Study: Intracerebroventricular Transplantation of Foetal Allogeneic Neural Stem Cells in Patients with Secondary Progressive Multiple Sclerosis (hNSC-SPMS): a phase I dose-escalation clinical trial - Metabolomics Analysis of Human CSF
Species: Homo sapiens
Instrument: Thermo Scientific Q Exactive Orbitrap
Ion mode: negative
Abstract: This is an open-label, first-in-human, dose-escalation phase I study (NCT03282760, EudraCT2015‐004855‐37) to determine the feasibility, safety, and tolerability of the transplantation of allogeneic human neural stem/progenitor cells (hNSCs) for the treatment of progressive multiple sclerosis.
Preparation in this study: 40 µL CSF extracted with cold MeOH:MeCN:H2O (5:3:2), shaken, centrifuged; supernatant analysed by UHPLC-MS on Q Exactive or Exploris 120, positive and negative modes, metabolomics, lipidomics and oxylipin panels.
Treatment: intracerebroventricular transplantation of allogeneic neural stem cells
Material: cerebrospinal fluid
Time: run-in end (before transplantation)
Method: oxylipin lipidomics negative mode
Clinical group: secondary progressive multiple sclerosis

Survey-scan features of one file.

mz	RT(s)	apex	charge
181.0613	105	2.4e4	-
235.9261	106	2.3e5	-
174.0667	106	7.4e4	-
247.9626	106	6.2e4	-
327.9743	106	3.7e4	-
204.0776	106	3.5e4	-
209.1042	106	3.4e4	-
218.9470	106	2.9e4	-
190.0617	106	2.9e4	-
104.0421	106	2.7e4	-
237.0994	106	2.7e4	-
246.0998	106	2.3e4	-
171.9332	106	2.1e4	-
157.0611	106	4.5e4	-
150.0300	106	3.3e4	-
120.0192	106	2.9e4	-
138.0299	106	3.3e4	-
263.1518	106	2.2e4	-
263.1153	106	2.1e4	-
176.0459	107	2.4e4	-
132.0444	107	2.3e4	-
217.8656	107	2.1e4	-
102.9475	107	1.0e5	-
138.0663	107	8.4e4	-
233.1044	107	5.5e4	-
281.9504	107	4.3e4	-
310.8549	107	3.7e4	-
223.1199	107	2.9e4	-
283.9299	107	2.7e4	-
163.9406	107	2.6e4	-
257.1760	107	2.3e4	-
207.1248	107	2.2e4	-
446.0855	107	2.2e4	-
253.9553	108	1.1e5	-
218.0934	108	3.5e4	-
148.9178	108	3.5e4	-
335.9609	108	2.6e4	-
108.0555	108	2.5e4	-
232.1203	108	3.4e4	-
134.0462	108	4.4e4	-
224.0316	108	4.1e4	-
195.0883	108	2.2e4	-
221.1043	109	6.4e4	-
172.0510	109	2.5e4	-
121.0589	109	2.4e4	-
571.1124	109	2.3e4	-
158.0352	109	2.3e4	-
227.9125	109	2.2e4	-
162.0777	109	2.2e4	-
235.9445	109	1.9e5	-
131.0354	109	1.5e5	-
235.1201	109	5.1e4	-
151.0697	109	2.6e4	-
260.1156	109	2.3e4	-
206.0820	110	2.7e4	-
186.0668	110	2.5e4	-
132.0557	110	2.3e5	-
149.9360	110	9.8e4	-
205.1092	110	9.8e4	-
144.0558	110	7.7e4	-
188.0824	110	7.2e4	-
147.9203	110	6.1e4	-
164.9304	110	5.7e4	-
172.0621	110	4.5e4	-
245.1042	110	3.8e4	-
198.0780	110	3.5e4	-
214.0733	110	3.1e4	-
204.0887	110	3.1e4	-
200.0936	110	2.8e4	-
122.0712	110	2.7e4	-
191.9540	110	2.2e4	-
149.0711	110	1.4e5	-
159.0668	110	1.3e5	-
166.0978	110	1.1e5	-
190.0981	110	9.3e4	-
105.0446	110	7.7e4	-
163.0869	110	7.2e4	-
132.9224	110	6.5e4	-
118.0498	110	5.5e4	-
119.0603	110	4.9e4	-
176.0922	110	4.8e4	-
134.0714	110	4.5e4	-
202.0730	110	3.9e4	-
216.0889	110	3.9e4	-
230.1046	110	3.8e4	-
140.0582	110	3.4e4	-
205.0727	110	3.1e4	-
242.1047	110	2.8e4	-
160.0872	110	2.3e4	-
123.0553	111	2.2e5	-
147.0667	111	1.1e5	-
107.0432	111	8.6e4	-
168.0771	111	7.2e4	-
186.0780	111	5.6e4	-
165.0774	111	4.4e4	-
158.0716	111	3.8e4	-
135.0666	111	2.9e4	-
258.1361	111	2.3e4	-
117.0447	111	2.3e4	-
285.9274	111	2.1e4	-
